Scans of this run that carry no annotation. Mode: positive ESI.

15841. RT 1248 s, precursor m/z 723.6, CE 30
[
51.3[335]
55.4[322]
62.8[335]
63.0[314]
65.3[382]
81.0[311]
99.6[336]
224.4[999]
247.4[420]
282.8[339]
288.7[376]
408.9[348]
507.3[314]
554.6[335]
]

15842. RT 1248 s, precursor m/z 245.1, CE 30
[
57.0[956]
60.8[834]
61.0[822]
70.9[879]
71.0[999]
71.0[916]
74.0[874]
80.7[825]
95.5[802]
102.3[807]
137.9[851]
145.3[835]
159.0[842]
165.6[965]
]

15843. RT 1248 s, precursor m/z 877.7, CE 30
[
63.0[387]
63.0[405]
65.5[376]
73.9[410]
74.1[414]
74.1[380]
85.8[387]
139.7[383]
153.0[401]
249.4[381]
301.5[724]
301.5[999]
412.7[505]
460.2[414]
]

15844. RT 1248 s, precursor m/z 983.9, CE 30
[
68.1[625]
92.7[674]
99.9[666]
163.0[622]
225.3[999]
225.3[763]
244.4[614]
263.1[669]
324.8[680]
344.1[652]
383.7[606]
419.4[708]
465.8[667]
623.0[661]
]

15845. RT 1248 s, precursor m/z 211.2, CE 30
[
51.3[893]
51.8[849]
58.9[862]
63.4[999]
63.5[982]
66.1[970]
67.7[814]
71.6[853]
94.3[841]
147.9[935]
165.3[854]
186.2[839]
198.3[843]
207.2[923]
]

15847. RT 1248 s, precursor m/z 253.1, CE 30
[
54.4[775]
66.7[798]
68.3[939]
71.2[999]
77.3[819]
95.9[777]
129.6[803]
138.5[894]
146.3[861]
157.3[823]
162.9[772]
205.9[793]
218.0[844]
229.2[770]
]

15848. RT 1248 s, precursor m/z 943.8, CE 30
[
65.5[518]
72.0[936]
73.8[540]
83.1[555]
99.0[563]
132.0[602]
225.3[999]
237.9[560]
248.1[537]
256.6[550]
297.8[532]
310.2[531]
478.9[578]
703.8[536]
]

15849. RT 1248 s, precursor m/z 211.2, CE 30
[
59.7[896]
62.9[822]
62.9[769]
66.4[857]
66.5[712]
68.1[818]
68.1[825]
74.0[999]
80.2[790]
110.7[744]
114.1[719]
131.7[879]
143.0[980]
147.7[847]
]

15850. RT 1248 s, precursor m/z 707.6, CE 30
[
60.5[237]
62.9[311]
67.0[248]
71.1[238]
84.5[251]
94.3[239]
96.4[234]
96.8[234]
146.6[232]
200.3[259]
234.2[237]
246.2[242]
301.5[999]
313.2[242]
]

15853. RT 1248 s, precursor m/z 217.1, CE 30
[
52.6[829]
58.3[844]
65.5[779]
65.7[893]
68.2[950]
68.3[929]
69.3[819]
74.3[999]
75.5[837]
76.6[810]
77.8[831]
78.0[801]
96.8[824]
118.6[826]
]

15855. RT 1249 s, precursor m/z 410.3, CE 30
[
65.4[428]
65.4[442]
65.4[392]
65.4[543]
74.0[381]
76.9[402]
77.3[393]
81.7[408]
88.1[405]
117.3[397]
222.6[999]
222.6[809]
301.5[639]
355.1[419]
]

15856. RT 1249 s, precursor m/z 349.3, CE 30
[
52.6[455]
60.2[458]
68.1[474]
74.0[451]
100.2[502]
119.3[545]
149.6[490]
207.8[466]
222.7[581]
225.2[999]
237.6[462]
290.6[481]
301.5[600]
333.2[456]
]

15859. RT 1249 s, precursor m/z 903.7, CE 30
[
62.9[348]
63.0[337]
64.1[296]
68.1[403]
68.1[359]
68.3[333]
69.4[335]
96.6[308]
176.0[291]
208.3[391]
224.6[999]
301.5[342]
703.0[363]
741.4[387]
]

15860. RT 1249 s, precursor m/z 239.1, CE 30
[
53.9[823]
60.4[848]
65.6[856]
68.1[851]
74.1[979]
74.2[925]
77.5[818]
83.1[864]
92.9[898]
156.3[999]
163.9[864]
164.4[880]
229.3[858]
]

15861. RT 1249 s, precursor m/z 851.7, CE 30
[
66.7[212]
79.6[231]
94.2[241]
99.9[222]
112.6[231]
124.6[226]
137.2[204]
150.5[226]
233.9[210]
300.3[235]
301.5[999]
525.5[256]
562.8[253]
731.1[312]
]

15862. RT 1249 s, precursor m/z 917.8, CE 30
[
68.2[456]
73.8[448]
77.4[478]
80.7[477]
195.4[452]
220.5[439]
223.2[999]
301.5[606]
351.3[432]
410.1[453]
529.4[490]
546.6[457]
727.9[468]
786.4[469]
]

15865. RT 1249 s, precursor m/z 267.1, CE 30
[
61.0[722]
63.0[850]
65.5[762]
68.2[999]
68.2[719]
71.1[793]
74.1[831]
74.1[729]
74.2[887]
77.4[737]
149.9[811]
193.4[781]
197.2[736]
208.9[785]
]

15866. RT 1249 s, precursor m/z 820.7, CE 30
[
74.1[300]
169.9[326]
174.6[313]
179.6[324]
186.0[320]
211.7[305]
214.5[321]
216.0[362]
295.9[320]
301.5[999]
324.9[345]
552.8[382]
626.2[309]
729.5[368]
]

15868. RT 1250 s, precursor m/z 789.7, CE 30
[
65.4[388]
65.5[382]
66.4[399]
68.1[377]
68.1[477]
70.0[441]
77.3[429]
84.2[392]
107.5[487]
171.6[369]
224.3[999]
242.7[383]
519.0[439]
760.4[387]
]

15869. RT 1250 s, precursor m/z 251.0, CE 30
[
58.7[471]
63.4[642]
68.7[528]
68.8[550]
71.6[474]
71.6[554]
81.6[483]
98.0[487]
109.5[526]
144.0[469]
166.6[510]
224.3[999]
224.3[987]
231.9[490]
]

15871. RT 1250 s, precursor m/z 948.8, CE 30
[
67.1[214]
68.2[238]
117.1[228]
141.7[234]
214.0[219]
215.2[245]
223.0[999]
374.4[264]
466.2[290]
759.4[257]
786.3[239]
920.2[253]
]

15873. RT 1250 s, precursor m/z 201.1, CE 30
[
54.4[775]
55.8[787]
62.9[777]
65.0[740]
65.4[886]
65.5[796]
68.1[999]
68.2[856]
74.1[913]
102.1[851]
108.7[752]
123.8[804]
128.6[917]
182.7[769]
]

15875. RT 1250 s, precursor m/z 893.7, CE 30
[
63.4[393]
65.9[355]
66.0[343]
148.1[342]
301.5[999]
326.4[320]
339.3[323]
387.5[308]
487.7[321]
507.0[334]
613.9[319]
623.0[324]
732.9[319]
864.0[344]
]

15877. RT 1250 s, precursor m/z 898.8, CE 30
[
62.7[438]
67.1[476]
67.9[579]
70.9[486]
74.0[448]
74.6[495]
150.7[465]
167.2[477]
168.1[489]
301.5[954]
301.5[999]
399.1[438]
504.0[457]
508.0[464]
]

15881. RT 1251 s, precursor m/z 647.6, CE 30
[
63.2[384]
63.2[373]
71.4[369]
82.1[370]
114.0[389]
140.4[369]
173.3[391]
228.2[406]
267.9[373]
301.5[999]
368.5[388]
409.7[431]
493.1[383]
603.1[414]
]

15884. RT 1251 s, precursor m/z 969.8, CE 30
[
68.4[529]
72.0[999]
101.1[430]
146.0[394]
223.1[961]
223.1[656]
274.8[444]
371.6[496]
473.2[450]
537.7[427]
546.4[423]
662.4[483]
]

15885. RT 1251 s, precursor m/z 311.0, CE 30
[
60.6[332]
65.5[306]
65.5[416]
65.5[329]
68.2[369]
71.1[376]
103.5[300]
109.8[309]
142.7[297]
159.1[333]
224.2[999]
236.1[359]
243.9[296]
274.7[303]
]

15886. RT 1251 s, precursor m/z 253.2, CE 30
[
65.5[873]
65.6[818]
67.5[897]
68.2[999]
68.3[809]
70.9[823]
81.0[801]
82.2[818]
89.1[850]
96.0[914]
121.7[867]
167.5[820]
175.9[814]
223.2[880]
]

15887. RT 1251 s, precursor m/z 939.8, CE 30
[
78.0[423]
78.1[598]
78.1[399]
93.4[502]
142.4[483]
142.6[410]
163.4[409]
181.0[456]
204.1[486]
231.8[400]
277.8[421]
301.5[999]
301.5[691]
319.6[486]
]

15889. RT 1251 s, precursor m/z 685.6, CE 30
[
65.6[788]
72.3[669]
73.8[626]
84.6[678]
86.6[658]
92.1[636]
95.8[664]
105.4[626]
123.2[652]
131.6[678]
159.4[648]
203.9[738]
224.9[725]
224.9[999]
]

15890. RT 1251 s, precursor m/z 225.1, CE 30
[
51.0[208]
54.6[201]
68.2[247]
68.3[227]
71.1[237]
71.8[204]
77.5[210]
92.9[202]
112.8[200]
151.1[197]
199.5[195]
200.9[211]
206.0[203]
222.6[999]
]

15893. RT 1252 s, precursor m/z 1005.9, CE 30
[
78.0[233]
80.4[234]
86.8[220]
87.1[249]
182.3[222]
198.0[225]
301.5[999]
307.3[280]
342.3[282]
408.2[279]
507.6[263]
]

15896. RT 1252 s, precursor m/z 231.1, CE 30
[
62.9[758]
63.0[922]
63.0[738]
65.5[963]
65.5[784]
68.2[995]
68.2[999]
71.0[773]
80.8[767]
105.5[780]
128.8[810]
142.5[743]
145.5[756]
177.0[755]
]

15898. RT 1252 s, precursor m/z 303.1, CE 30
[
61.1[401]
62.3[486]
62.9[438]
62.9[410]
65.4[494]
80.5[401]
122.4[417]
143.9[426]
201.0[534]
207.5[456]
225.6[999]
242.8[417]
243.7[476]
301.5[563]
]

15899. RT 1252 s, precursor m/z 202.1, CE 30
[
54.0[873]
54.0[921]
65.9[879]
66.0[999]
67.6[844]
69.7[892]
76.5[881]
80.2[805]
84.8[871]
85.7[855]
86.5[931]
98.0[787]
151.4[856]
166.5[787]
]

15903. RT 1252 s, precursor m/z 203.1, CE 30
[
50.7[732]
53.7[743]
65.6[974]
65.6[734]
65.7[807]
68.3[999]
71.2[725]
72.7[748]
72.9[779]
76.2[720]
81.7[788]
102.0[871]
118.5[846]
131.0[761]
]

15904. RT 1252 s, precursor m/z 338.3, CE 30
[
51.6[301]
56.2[346]
63.0[310]
65.5[277]
65.7[342]
67.3[254]
68.2[404]
70.1[302]
71.1[315]
97.3[295]
115.3[317]
131.3[307]
133.9[327]
224.6[999]
]

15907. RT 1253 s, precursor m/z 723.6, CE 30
[
63.0[204]
64.8[200]
68.3[240]
74.3[263]
78.5[208]
79.6[218]
103.6[231]
115.2[223]
115.8[204]
119.5[210]
129.3[199]
144.0[198]
222.4[999]
301.5[302]
]

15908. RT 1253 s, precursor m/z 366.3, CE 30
[
54.7[519]
62.9[505]
65.5[625]
68.1[508]
68.2[578]
71.1[599]
117.7[519]
164.3[483]
223.8[999]
223.8[892]
289.5[612]
301.5[798]
305.2[497]
316.5[507]
]

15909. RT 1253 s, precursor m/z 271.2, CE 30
[
50.2[215]
54.0[215]
56.1[273]
65.3[237]
68.2[263]
73.9[268]
74.1[244]
77.4[283]
77.4[246]
94.2[215]
101.7[236]
208.7[219]
222.9[999]
248.0[239]
]

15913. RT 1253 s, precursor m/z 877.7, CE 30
[
63.1[459]
65.6[450]
65.6[440]
68.3[517]
81.0[481]
111.4[495]
130.0[422]
204.2[429]
224.2[999]
224.2[890]
248.9[442]
495.4[479]
514.9[453]
580.7[487]
]

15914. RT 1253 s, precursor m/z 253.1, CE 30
[
62.9[509]
63.0[520]
68.0[612]
73.8[510]
78.2[511]
97.8[532]
105.9[597]
145.0[600]
147.0[581]
165.0[555]
167.9[541]
170.5[551]
196.7[545]
224.4[999]
]

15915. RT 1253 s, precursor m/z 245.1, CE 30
[
60.2[939]
61.7[894]
63.0[999]
68.2[916]
74.2[981]
83.4[936]
97.7[840]
100.6[839]
119.5[883]
120.2[871]
146.7[818]
205.1[939]
208.5[847]
226.5[858]
]

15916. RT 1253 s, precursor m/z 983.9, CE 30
[
68.2[228]
71.2[171]
77.4[204]
77.4[221]
92.9[158]
126.4[162]
212.3[163]
221.8[999]
242.3[175]
285.8[174]
301.5[243]
784.8[211]
]

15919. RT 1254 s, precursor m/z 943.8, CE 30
[
71.1[399]
72.0[787]
77.4[402]
89.1[450]
159.6[396]
166.8[416]
219.8[421]
225.1[999]
241.0[400]
247.3[403]
331.7[407]
568.6[398]
799.5[410]
918.6[384]
]

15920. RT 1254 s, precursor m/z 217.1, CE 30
[
54.6[697]
59.9[785]
68.4[789]
71.5[926]
73.8[758]
90.5[793]
99.0[769]
99.4[999]
113.3[735]
115.2[811]
150.0[892]
174.6[935]
]

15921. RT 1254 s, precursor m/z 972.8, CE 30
[
71.1[280]
78.0[250]
93.2[222]
94.6[295]
136.0[274]
222.7[999]
287.6[270]
301.5[266]
385.5[275]
406.6[309]
499.5[260]
533.4[261]
847.8[311]
924.8[296]
]

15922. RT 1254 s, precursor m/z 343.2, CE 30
[
63.9[444]
65.4[450]
65.4[485]
65.4[555]
68.0[510]
74.1[482]
77.3[513]
82.2[479]
126.1[438]
130.9[524]
132.0[445]
241.4[519]
301.5[999]
303.7[440]
]

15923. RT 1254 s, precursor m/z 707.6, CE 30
[
51.5[436]
56.6[482]
58.8[544]
81.4[472]
86.1[442]
126.2[442]
173.6[468]
182.3[518]
298.9[504]
301.5[492]
301.5[999]
319.0[490]
359.3[465]
469.3[471]
]

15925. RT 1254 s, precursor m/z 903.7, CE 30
[
63.0[194]
69.9[196]
71.3[185]
84.8[172]
136.7[180]
145.9[196]
173.9[174]
215.5[180]
222.1[999]
301.5[204]
301.5[185]
453.8[191]
839.9[187]
898.2[185]
]

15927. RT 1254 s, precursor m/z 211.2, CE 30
[
50.9[701]
62.9[675]
68.1[744]
68.2[984]
71.1[990]
71.1[677]
74.6[753]
76.3[672]
79.0[767]
80.8[999]
80.9[768]
91.7[682]
110.1[787]
118.0[697]
]

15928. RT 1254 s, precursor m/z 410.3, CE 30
[
62.9[394]
65.4[411]
68.1[490]
68.2[422]
80.8[395]
81.4[431]
124.6[400]
130.9[414]
222.6[999]
222.6[649]
269.6[446]
301.5[629]
388.6[413]
396.1[447]
]

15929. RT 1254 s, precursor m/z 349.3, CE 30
[
63.5[263]
66.0[261]
66.0[312]
71.4[230]
89.3[226]
94.6[229]
123.6[249]
131.0[254]
165.2[217]
196.9[219]
222.6[298]
222.6[999]
230.4[253]
301.5[396]
]

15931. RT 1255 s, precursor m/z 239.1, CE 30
[
56.2[500]
63.0[641]
65.5[708]
65.6[578]
68.3[557]
68.3[611]
77.4[593]
78.4[623]
108.0[638]
112.0[648]
151.3[628]
160.1[570]
223.9[999]
232.3[604]
]

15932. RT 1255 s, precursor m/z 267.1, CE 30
[
52.6[220]
62.9[210]
65.4[215]
68.1[238]
74.1[299]
93.1[211]
108.0[212]
112.5[216]
133.3[215]
151.9[217]
177.9[266]
223.2[999]
249.4[235]
258.4[232]
]

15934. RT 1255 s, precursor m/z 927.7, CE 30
[
65.3[288]
72.9[259]
80.7[302]
87.6[274]
91.4[236]
94.7[252]
179.2[295]
240.0[261]
301.5[999]
]

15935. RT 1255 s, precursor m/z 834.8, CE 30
[
61.0[336]
65.9[273]
66.0[273]
66.9[287]
81.7[278]
98.6[279]
175.9[281]
204.0[326]
245.1[289]
285.8[269]
301.5[999]
425.4[261]
438.7[288]
675.5[310]
]

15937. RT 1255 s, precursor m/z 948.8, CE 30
[
67.1[760]
68.4[640]
71.2[493]
114.4[539]
150.6[515]
236.8[489]
237.2[510]
261.0[573]
299.0[539]
301.5[637]
301.5[999]
527.7[527]
571.3[682]
729.8[567]
]

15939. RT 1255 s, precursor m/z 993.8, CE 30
[
71.0[371]
71.4[344]
71.4[437]
74.4[439]
143.5[393]
155.1[410]
240.2[439]
286.0[383]
301.5[999]
301.5[688]
375.9[382]
376.3[447]
496.8[487]
609.7[396]
]

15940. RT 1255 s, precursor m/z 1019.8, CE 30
[
77.5[563]
81.1[415]
84.7[423]
97.5[441]
100.3[402]
276.4[386]
289.3[417]
301.5[999]
317.0[400]
325.7[379]
534.0[415]
650.5[415]
685.4[412]
854.2[406]
]

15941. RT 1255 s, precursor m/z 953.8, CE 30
[
67.4[511]
73.8[583]
97.1[528]
98.3[490]
102.1[506]
104.4[548]
152.0[525]
248.5[495]
301.5[999]
301.5[847]
429.2[610]
522.6[535]
557.7[540]
712.4[519]
]

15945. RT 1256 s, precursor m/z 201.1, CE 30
[
55.1[838]
58.4[806]
65.0[853]
65.1[852]
65.2[805]
65.2[781]
65.2[999]
65.2[863]
73.8[978]
88.7[978]
118.7[966]
156.8[866]
159.8[951]
]

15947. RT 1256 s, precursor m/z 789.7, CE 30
[
60.7[337]
63.2[347]
68.4[300]
120.9[282]
204.3[317]
247.3[283]
301.5[999]
332.7[362]
364.4[310]
407.3[321]
414.5[316]
730.6[458]
769.8[297]
]

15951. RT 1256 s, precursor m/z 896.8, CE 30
[
62.9[661]
113.4[524]
127.9[490]
203.3[525]
225.1[999]
352.4[477]
382.2[502]
555.5[477]
589.5[486]
592.4[475]
625.1[516]
703.0[590]
728.0[501]
884.7[619]
]

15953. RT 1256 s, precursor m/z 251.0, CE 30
[
54.7[662]
61.1[712]
63.5[656]
63.6[634]
68.7[669]
68.8[735]
68.9[620]
71.7[675]
118.3[616]
139.0[616]
155.8[696]
182.2[701]
224.3[873]
224.3[999]
]

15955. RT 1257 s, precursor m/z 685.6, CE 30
[
68.4[251]
69.9[254]
71.1[266]
97.6[267]
115.3[257]
129.0[245]
153.3[250]
168.6[263]
178.2[252]
195.4[256]
253.9[261]
258.6[306]
301.5[999]
584.2[258]
]

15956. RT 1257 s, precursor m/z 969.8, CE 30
[
68.2[541]
71.1[550]
76.7[502]
186.1[524]
220.4[575]
224.2[747]
224.2[999]
409.2[536]
488.7[529]
614.4[573]
657.2[557]
737.6[564]
822.1[605]
936.2[549]
]

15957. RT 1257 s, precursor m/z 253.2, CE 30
[
51.5[605]
57.3[564]
60.6[558]
60.6[546]
62.9[556]
67.2[570]
71.0[602]
74.1[618]
77.3[749]
77.3[601]
102.2[527]
137.8[598]
225.4[999]
225.4[672]
]

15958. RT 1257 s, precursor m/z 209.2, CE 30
[
51.0[765]
51.5[779]
53.4[746]
54.8[774]
58.0[747]
62.9[843]
65.4[999]
65.4[933]
65.4[996]
96.7[884]
105.4[854]
110.8[833]
142.8[966]
195.5[830]
]

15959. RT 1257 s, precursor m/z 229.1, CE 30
[
52.3[461]
65.9[520]
68.8[455]
80.4[446]
81.2[407]
81.4[502]
81.5[413]
100.5[477]
119.7[497]
134.8[490]
139.0[502]
224.8[999]
]

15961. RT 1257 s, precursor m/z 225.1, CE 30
[
57.3[832]
67.4[865]
68.1[804]
74.0[999]
91.8[889]
93.1[883]
100.8[790]
111.9[784]
113.7[902]
129.2[782]
137.3[771]
152.0[816]
159.7[889]
201.4[857]
]

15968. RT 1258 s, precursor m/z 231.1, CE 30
[
50.7[625]
63.0[643]
63.1[999]
63.1[759]
65.5[775]
65.6[645]
71.2[559]
74.3[610]
77.4[600]
80.6[605]
102.5[626]
140.2[695]
188.1[667]
198.5[655]
]

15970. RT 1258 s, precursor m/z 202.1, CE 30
[
51.6[817]
65.5[796]
65.5[999]
68.2[756]
68.2[755]
80.9[878]
92.9[774]
119.1[761]
126.2[843]
139.4[776]
150.5[754]
177.4[881]
183.1[869]
200.0[871]
]

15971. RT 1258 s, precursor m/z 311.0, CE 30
[
63.6[403]
65.8[382]
68.8[353]
70.5[398]
96.2[369]
98.3[368]
98.7[408]
102.1[447]
102.3[385]
223.1[999]
223.1[799]
225.1[390]
297.6[394]
301.5[501]
]

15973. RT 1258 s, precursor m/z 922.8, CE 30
[
65.6[392]
65.7[378]
68.2[355]
68.4[361]
71.2[471]
72.1[397]
74.4[364]
301.5[999]
311.2[359]
413.7[385]
620.8[485]
641.3[362]
700.6[427]
740.3[438]
]

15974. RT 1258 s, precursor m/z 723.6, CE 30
[
63.1[833]
65.7[762]
67.4[719]
68.3[852]
68.3[999]
68.4[783]
71.3[761]
97.6[779]
115.4[795]
193.6[899]
225.6[979]
238.2[777]
241.9[764]
676.1[986]
]

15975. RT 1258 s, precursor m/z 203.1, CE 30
[
65.6[957]
65.6[807]
70.4[791]
71.2[989]
71.2[841]
73.8[972]
93.0[999]
93.1[942]
106.7[915]
126.6[903]
133.6[901]
133.9[846]
144.1[844]
149.5[799]
]

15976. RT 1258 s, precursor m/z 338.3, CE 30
[
63.0[279]
67.5[258]
68.2[251]
68.3[298]
68.3[296]
73.1[272]
76.0[274]
95.1[256]
115.2[275]
144.2[271]
148.1[236]
301.5[999]
317.5[232]
332.1[320]
]

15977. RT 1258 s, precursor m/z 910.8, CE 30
[
63.5[558]
63.5[618]
66.1[530]
68.8[595]
68.8[727]
85.3[573]
135.5[521]
247.4[562]
300.5[566]
301.5[999]
301.5[910]
408.5[527]
451.4[573]
746.1[679]
]

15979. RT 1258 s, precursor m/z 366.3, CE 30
[
57.1[360]
63.0[366]
63.0[423]
68.3[351]
68.3[366]
68.3[322]
71.1[396]
77.2[358]
94.1[366]
110.7[330]
159.0[379]
168.9[326]
301.5[628]
301.5[999]
]

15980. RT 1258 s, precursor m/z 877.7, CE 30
[
62.9[600]
68.2[439]
71.1[461]
74.1[444]
88.6[459]
194.7[434]
301.5[588]
301.5[999]
345.7[424]
486.2[429]
503.1[404]
511.6[429]
628.3[430]
730.3[472]
]

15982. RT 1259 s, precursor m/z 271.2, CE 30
[
62.1[278]
62.9[301]
66.9[278]
77.3[280]
88.5[299]
102.0[306]
107.9[310]
115.5[273]
126.6[312]
198.6[282]
206.6[281]
211.9[304]
222.9[999]
234.0[308]
]

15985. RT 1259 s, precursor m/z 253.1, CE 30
[
60.5[414]
65.4[362]
65.5[364]
68.2[373]
74.1[376]
77.0[357]
93.1[377]
102.1[683]
139.5[398]
142.9[399]
180.5[394]
224.4[999]
224.4[410]
246.6[357]
]

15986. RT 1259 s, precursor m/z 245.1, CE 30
[
51.0[757]
56.3[825]
61.1[881]
64.1[823]
65.4[799]
68.2[982]
74.1[999]
81.6[754]
85.9[784]
88.5[768]
91.0[836]
97.2[770]
166.1[912]
222.6[959]
]

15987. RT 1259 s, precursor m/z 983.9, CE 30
[
68.2[317]
68.9[284]
71.1[296]
77.6[270]
90.2[277]
119.6[295]
149.9[263]
223.3[999]
301.5[466]
495.8[285]
541.7[261]
668.5[318]
691.8[265]
810.2[279]
]

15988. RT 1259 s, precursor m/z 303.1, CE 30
[
62.9[599]
62.9[447]
68.0[553]
68.1[549]
78.4[547]
102.1[592]
102.1[631]
111.0[463]
154.5[474]
207.1[474]
224.6[999]
267.8[461]
270.4[464]
301.5[512]
]

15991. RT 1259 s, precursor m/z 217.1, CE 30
[
53.2[845]
63.0[922]
65.5[782]
65.6[742]
69.0[814]
107.4[821]
107.5[862]
107.8[793]
141.7[999]
]

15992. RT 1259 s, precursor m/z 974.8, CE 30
[
71.0[504]
76.8[533]
81.0[538]
87.6[538]
116.0[529]
120.0[481]
227.2[539]
301.5[931]
301.5[999]
408.9[551]
479.9[573]
492.1[537]
616.0[574]
772.5[541]
]

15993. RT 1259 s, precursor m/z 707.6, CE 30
[
60.5[205]
62.9[239]
62.9[227]
65.4[203]
65.4[208]
85.5[239]
90.7[212]
100.5[210]
106.7[233]
153.4[202]
222.7[999]
259.3[218]
301.5[347]
585.8[257]
]

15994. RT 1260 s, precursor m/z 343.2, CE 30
[
52.2[228]
62.9[210]
65.5[291]
68.2[220]
68.2[212]
71.1[230]
74.1[230]
96.0[218]
127.3[206]
169.8[261]
188.7[210]
192.5[211]
279.8[214]
301.5[999]
]

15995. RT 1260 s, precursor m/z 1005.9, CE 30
[
81.5[269]
86.2[229]
87.7[234]
126.1[293]
144.0[235]
157.6[210]
180.6[205]
183.1[221]
183.1[224]
301.5[999]
417.1[297]
554.8[284]
645.8[247]
731.3[245]
]

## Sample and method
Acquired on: Thermo Q Exactive HF-X Orbitrap
Run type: pooled QC
Method: reversed phase C30, polarity switching
Sample: chromatography: Reversed phase; Thermo Accucore C30 (150 x 2.1 mm, 2.6 µm); sec fraction: QC Pool; sample source: Plasma VLDL Fraction; material: Blood (plasma)
Dataset: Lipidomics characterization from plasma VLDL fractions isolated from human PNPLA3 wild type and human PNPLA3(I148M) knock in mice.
